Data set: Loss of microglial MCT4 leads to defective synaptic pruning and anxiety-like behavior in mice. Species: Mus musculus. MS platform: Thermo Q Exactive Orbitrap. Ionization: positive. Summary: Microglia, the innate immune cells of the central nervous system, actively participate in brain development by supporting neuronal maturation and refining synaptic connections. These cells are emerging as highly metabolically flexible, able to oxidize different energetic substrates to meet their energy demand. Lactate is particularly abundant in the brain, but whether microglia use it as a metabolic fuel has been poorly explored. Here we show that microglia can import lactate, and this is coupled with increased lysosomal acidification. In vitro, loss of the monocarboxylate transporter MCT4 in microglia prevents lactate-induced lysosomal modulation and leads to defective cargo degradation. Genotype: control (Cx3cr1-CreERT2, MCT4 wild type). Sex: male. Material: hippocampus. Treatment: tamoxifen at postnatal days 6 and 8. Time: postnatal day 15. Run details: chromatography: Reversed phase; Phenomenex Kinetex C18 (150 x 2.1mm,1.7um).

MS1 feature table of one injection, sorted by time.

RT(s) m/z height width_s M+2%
158 104.107 4.6e4 4 -
158 89.507 7.9e3 5 -
158 268.264 5.8e4 2 -
158 502.293 4.1e4 5 6
158 85.040 8.6e3 4 -
158 140.082 7.8e3 3 -
158 179.093 2.1e3 3 -
159 76.039 1.7e4 4 -
160 326.306 8.6e3 2 -
160 408.759 3.6e3 4 -
160 112.021 3.5e3 11 -
160 824.555 3.5e3 7 -
160 224.989 2.7e3 17 -
161 848.558 9.6e3 9 -
161 844.526 8.1e3 3 -
161 144.988 4.8e3 4 -
161 780.552 4.5e3 11 -
161 866.529 3.4e3 7 -
161 342.337 3.3e3 5 -
161 850.559 2.9e3 8 -
161 494.810 2.4e3 7 -
161 478.836 2.2e3 5 -
161 704.579 2.2e3 20 -
161 189.053 2.1e3 3 -
161 420.405 2.1e3 3 -
161 882.502 1.9e3 4 -
161 782.570 4.6e5 29 20
161 146.981 3.0e5 4 -
161 806.570 2.9e5 32 -
161 762.593 1.4e5 29 3
161 809.589 9.1e4 26 -
161 832.586 6.4e4 28 -
161 759.574 6.3e4 32 -
161 84.508 5.9e4 24 -
161 564.536 4.7e4 7 10
161 788.616 4.1e4 41 -
161 707.542 3.1e4 26 -
161 835.605 2.9e4 32 -
161 102.091 2.4e4 2 -
161 103.955 2.0e4 5 -
161 81.393 1.8e4 37 -
161 86.097 1.7e4 2 -
161 804.553 1.5e4 5 -
161 89.617 1.5e4 32 -
161 90.065 1.4e4 13 -
161 799.545 1.3e4 9 -
161 184.074 1.2e4 28 -
161 820.526 1.1e4 8 -
161 87.062 1.1e4 27 -
161 754.537 9.6e3 9 -
161 746.569 8.6e3 28 -
161 546.525 8.2e3 7 -
161 89.841 7.7e3 6 -
161 90.177 7.3e3 4 -
161 778.575 7.2e3 16 -
161 84.284 6.4e3 4 -
161 790.623 6.3e3 15 -
161 84.731 6.2e3 3 -
161 81.617 5.3e3 18 -
161 846.541 4.8e3 8 -
161 145.980 4.6e3 9 -
161 89.953 4.3e3 4 -
161 781.557 3.9e3 8 -
161 466.330 3.7e3 8 -
161 831.570 3.4e3 8 -
161 369.352 3.3e3 6 -
161 92.508 3.2e3 9 -
161 78.503 2.8e3 3 -
161 194.118 2.6e3 17 -
161 92.732 2.5e3 13 -
161 120.026 2.5e3 19 -
161 81.729 2.4e3 11 -
161 610.336 2.3e3 13 -
161 92.619 2.0e3 30 -
161 854.568 1.9e3 20 -
162 83.057 5.0e3 7 -
163 828.552 7.8e3 9 -
163 586.517 2.5e3 9 -
163 87.510 2.3e3 6 -
163 718.539 7.5e3 6 -
163 830.567 6.5e3 20 -
163 87.398 5.5e3 4 -
163 178.991 4.8e3 5 -
163 842.561 3.9e3 15 -
163 534.296 3.6e3 5 -
163 749.532 3.6e3 9 -
163 89.616 3.6e3 29 -
163 409.257 3.3e3 3 -
163 78.503 3.1e3 3 -
163 530.325 2.5e3 11 -
163 801.547 2.2e3 3 -
164 737.579 3.1e3 7 -
164 184.112 2.7e3 4 -
164 478.330 2.1e3 5 -
165 81.045 5.4e4 2 -
165 95.060 1.2e4 2 -
165 98.071 6.8e3 3 -
165 748.529 6.2e3 16 -
165 117.066 6.1e3 2 -
165 148.112 1.9e3 3 -
165 496.340 1.6e5 14 4
165 124.087 8.6e4 8 -
165 111.020 1.8e4 14 -
165 746.606 1.3e4 32 -
165 838.632 1.0e4 26 -
165 732.609 8.4e3 32 -
165 338.342 6.5e3 4 -
165 356.353 5.1e3 2 -
165 771.575 3.3e3 13 -
165 78.503 2.9e3 2 -
165 84.945 2.4e3 5 -
165 87.510 2.0e3 6 -
165 87.622 1.9e3 25 -
166 105.042 3.6e5 2 -
166 146.981 3.5e5 2 -
166 84.064 1.3e5 30 -
166 110.020 8.7e4 6 -
166 114.066 7.1e4 3 -
166 74.071 4.3e4 2 -
166 79.990 4.0e4 2 -
166 111.519 3.6e4 15 -
166 122.925 3.1e4 2 -
166 840.555 2.8e4 9 -
166 90.977 2.8e4 2 -
166 223.989 2.3e4 40 -
166 84.058 1.8e4 5 -
166 76.039 1.8e4 5 -
166 106.951 1.1e4 3 -
166 424.342 8.5e3 8 -
166 144.977 6.4e3 3 -
166 132.003 6.0e3 3 -
166 190.912 5.6e3 3 -
166 124.923 5.3e3 2 -
166 779.579 4.4e3 16 -
166 518.322 4.3e3 13 -
166 94.065 3.6e3 4 -
166 88.112 3.2e3 4 -
166 132.035 3.1e3 6 -
166 174.938 2.8e3 3 -
166 106.039 2.7e3 4 -
166 84.911 2.7e3 4 -
166 226.952 2.5e3 3 -
166 101.068 2.3e3 4 -
166 109.076 2.2e3 4 -
166 87.836 1.9e3 4 -
166 807.611 1.9e3 4 -
166 142.123 1.9e3 7 -
166 594.377 1.8e3 6 -
166 104.107 4.6e4 3 -
166 86.097 2.4e4 3 -
166 89.507 6.5e3 7 -
166 91.006 3.9e3 19 -
167 256.264 1.2e5 2 -
167 297.290 8.0e3 2 -
167 138.058 2.7e3 6 -
168 412.252 1.9e3 4 -
168 227.010 2.6e3 18 -
168 326.379 1.9e3 9 -
169 124.087 7.0e4 3 -
169 69.070 4.3e3 2 -
169 128.107 1.8e3 4 -
169 265.253 4.9e4 2 -
169 247.242 1.2e4 2 -
169 70.568 8.1e3 2 -
169 125.000 4.7e3 3 -
169 801.547 1.9e3 4 -
169 580.361 1.9e3 5 -
170 610.185 4.0e4 9 43
170 103.955 2.4e4 4 -
170 731.607 1.6e4 26 -
170 841.558 1.3e4 13 -
170 792.546 1.2e4 6 -
170 267.268 7.8e3 3 -
170 760.643 7.6e3 28 -
170 89.841 6.6e3 14 -
170 84.731 5.7e3 12 -
170 84.284 5.4e3 3 -
170 814.631 4.3e3 3 -
170 87.836 4.0e3 5 -
170 631.114 3.8e3 10 -
170 89.953 3.3e3 6 -
170 432.764 2.9e3 6 -
171 84.945 6.5e3 4 -
171 144.977 5.0e3 4 -
171 87.398 4.7e3 4 -
171 85.057 3.0e3 3 -
171 78.503 2.5e3 6 -
171 745.592 2.2e3 5 -
172 110.020 6.3e4 9 -
172 342.337 5.4e3 3 -
172 558.320 5.2e3 4 -
172 132.033 3.3e3 8 -
172 528.309 2.7e3 8 -
172 112.896 2.0e3 6 -
172 644.590 2.0e3 7 -
173 790.539 8.7e4 10 -
173 753.563 8.4e3 14 -
173 762.510 7.9e3 9 -
173 84.284 5.6e3 6 -
173 87.399 5.0e3 3 -
173 81.617 4.1e3 5 -
173 87.836 4.1e3 3 -
173 89.953 3.0e3 7 -
173 224.989 2.9e3 5 -
173 83.068 2.5e3 4 -
173 736.491 2.4e3 5 -
173 170.089 2.1e3 4 -
173 130.050 2.0e3 14 -
173 146.981 5.2e5 3 -
173 764.524 1.3e5 11 12
173 124.087 1.1e5 6 -
173 787.605 6.0e4 38 -
173 145.986 5.0e4 4 -
173 103.955 3.6e4 3 -
173 383.331 1.9e4 4 -
173 111.020 1.7e4 23 -
173 90.977 1.6e4 5 -
173 83.058 1.5e4 5 -
173 274.873 1.1e4 3 -
173 226.180 8.7e3 2 -
173 770.511 8.6e3 4 -
173 145.980 8.6e3 4 -
173 848.557 7.4e3 7 -
173 144.988 7.2e3 4 -
173 290.847 6.8e3 4 -
173 173.079 6.2e3 5 -
173 718.575 5.9e3 28 -
173 242.926 5.8e3 6 -
173 147.978 5.7e3 2 -
173 228.196 5.4e3 3 -
173 308.295 5.0e3 3 -
173 209.154 4.0e3 2 -
173 426.823 3.9e3 5 -
173 793.550 3.4e3 7 -
173 666.604 3.3e3 9 -
173 108.081 3.3e3 8 -
173 158.964 3.2e3 4 -
173 276.872 3.1e3 4 -
173 132.048 3.0e3 6 -
173 84.395 2.9e3 12 -
173 812.521 2.8e3 9 -
173 847.544 2.7e3 8 -
173 78.503 2.7e3 6 -
173 494.810 2.5e3 4 -
173 358.835 2.5e3 5 -
173 87.175 2.5e3 7 -
173 101.074 2.3e3 9 -
173 152.057 2.1e3 7 -
173 748.614 2.1e3 10 -
173 87.947 2.0e3 13 -
174 105.042 2.7e5 6 -
174 81.045 6.8e4 2 -
174 140.082 6.7e4 2 -
174 114.066 5.9e4 9 -
174 79.990 3.5e4 5 -
174 74.071 3.4e4 5 -
174 86.097 2.7e4 2 -
174 85.040 2.2e4 3 -
174 179.093 2.2e4 3 -
174 84.058 1.8e4 14 -
174 95.061 1.5e4 2 -
174 258.900 8.5e3 6 -
174 411.362 8.2e3 3 -
174 166.098 8.0e3 8 -
174 98.071 7.3e3 3 -
174 190.912 5.4e3 5 -
174 120.056 5.0e3 2 -
174 148.087 4.9e3 3 -
174 124.923 4.4e3 3 -
174 149.082 2.3e3 5 -
174 342.861 2.1e3 4 -
174 421.286 5.0e3 3 -
174 801.547 2.1e3 3 -
175 69.045 7.0e4 3 -
175 381.316 5.0e3 4 -
175 101.067 2.4e3 6 -
175 792.589 2.9e3 17 -
175 136.048 2.0e3 5 -
176 284.295 3.3e3 5 -
177 140.082 5.9e4 3 -
177 270.279 5.8e4 2 -
177 85.040 1.8e4 2 -
177 179.093 1.1e4 2 -
177 836.522 8.8e3 6 -
177 98.071 8.3e3 3 -
177 117.066 7.1e3 3 -
177 97.076 6.5e3 6 -
177 89.729 4.9e3 3 -
177 87.399 4.8e3 4 -
177 84.731 4.4e3 3 -
177 156.042 3.8e3 7 -
177 87.836 3.4e3 4 -
177 769.593 2.2e3 10 -
177 125.084 2.0e3 9 -
177 132.056 2.0e3 18 -
177 101.071 5.0e5 35 -
177 146.981 2.8e5 4 -
177 69.045 1.1e5 4 -
177 153.139 9.6e4 10 -
177 369.352 6.4e4 7 5
177 74.071 3.6e4 2 -
177 116.107 3.5e4 15 -
177 228.196 2.0e4 2 -
177 244.191 1.0e4 2 -
177 125.091 8.9e3 14 -
177 226.180 8.4e3 2 -
177 136.062 8.1e3 21 -
177 772.528 8.0e3 7 -
177 152.022 6.5e3 3 -
177 760.643 5.0e3 3 -
177 90.177 4.8e3 4 -
177 530.325 3.8e3 5 -
177 81.617 3.4e3 3 -
177 550.629 2.7e3 4 -
177 90.507 2.0e3 4 -
177 92.508 2.0e3 5 -
178 844.527 8.1e3 3 -
179 334.311 2.6e3 4 -
180 89.728 2.6e3 7 -
181 366.374 5.8e4 3 5
181 270.279 6.7e3 3 -
181 100.063 5.4e3 2 -
181 284.295 5.3e4 2 -
181 110.522 6.3e3 7 -
181 837.526 2.6e3 5 -
181 795.574 2.4e3 5 -
181 397.325 2.2e3 15 -
182 140.082 3.3e4 2 -
182 179.093 1.7e4 2 -
182 296.295 1.6e4 2 -
182 149.083 2.3e3 3 -
183 103.955 3.9e4 3 -
183 752.560 2.1e4 11 -
183 384.348 1.8e4 3 -
183 729.592 1.6e4 11 -
183 338.342 1.2e4 3 -
183 772.529 1.0e4 10 -
183 184.074 8.2e3 6 -
183 768.554 6.2e3 7 -
183 796.586 6.2e3 5 -
183 89.507 5.1e3 12 -
183 84.945 4.9e3 3 -
183 84.284 4.7e3 4 -
183 747.610 4.7e3 6 -
183 829.556 4.6e3 6 -
183 89.729 4.2e3 6 -
183 794.568 3.7e3 3 -
183 87.836 3.5e3 4 -
183 81.617 2.8e3 4 -
183 783.070 2.7e3 2 -
183 410.849 2.6e3 10 -
183 169.978 2.4e3 18 -
183 406.330 2.3e3 3 -
183 419.251 2.3e3 5 -
183 794.606 2.0e3 14 -
183 92.508 2.0e3 8 -
183 84.508 4.5e4 5 -
183 798.542 2.8e4 4 -
183 105.954 1.8e4 9 -
183 789.620 1.6e4 5 -
183 836.616 1.5e4 10 -
183 90.065 1.0e4 8 -
183 848.558 9.4e3 5 -
183 145.980 8.9e3 9 -
183 770.511 7.3e3 4 -
183 780.552 6.5e3 10 -
183 746.570 6.4e3 10 -
183 760.514 5.7e3 4 -
183 89.841 5.2e3 11 -
183 788.523 4.8e3 6 -
183 846.540 4.7e3 5 -
183 81.505 4.3e3 3 -
183 84.731 4.1e3 5 -
183 502.293 4.1e3 11 -
183 822.534 3.4e3 8 -
183 102.034 2.5e3 9 -
183 89.953 2.5e3 2 -
183 156.991 2.4e3 10 -
183 801.547 2.3e3 8 -
183 825.559 2.3e3 5 -
183 78.503 2.2e3 9 -
183 128.082 2.2e3 3 -
183 335.199 2.1e3 4 -
183 137.071 1.9e3 9 -
184 74.071 3.7e4 6 -
184 173.079 4.6e3 7 -
184 132.033 3.4e3 8 -
184 233.079 2.5e3 8 -
185 105.042 4.5e5 5 -
185 114.066 7.8e4 6 -
185 110.020 5.5e4 3 -
185 84.045 5.4e4 6 -
185 79.990 4.5e4 5 -
185 86.097 4.3e4 3 -
185 103.955 3.5e4 4 -
185 122.925 3.3e4 5 -
185 74.097 2.6e4 9 -
185 90.977 1.6e4 5 -
185 213.147 1.3e4 12 -
185 137.046 1.2e4 11 -
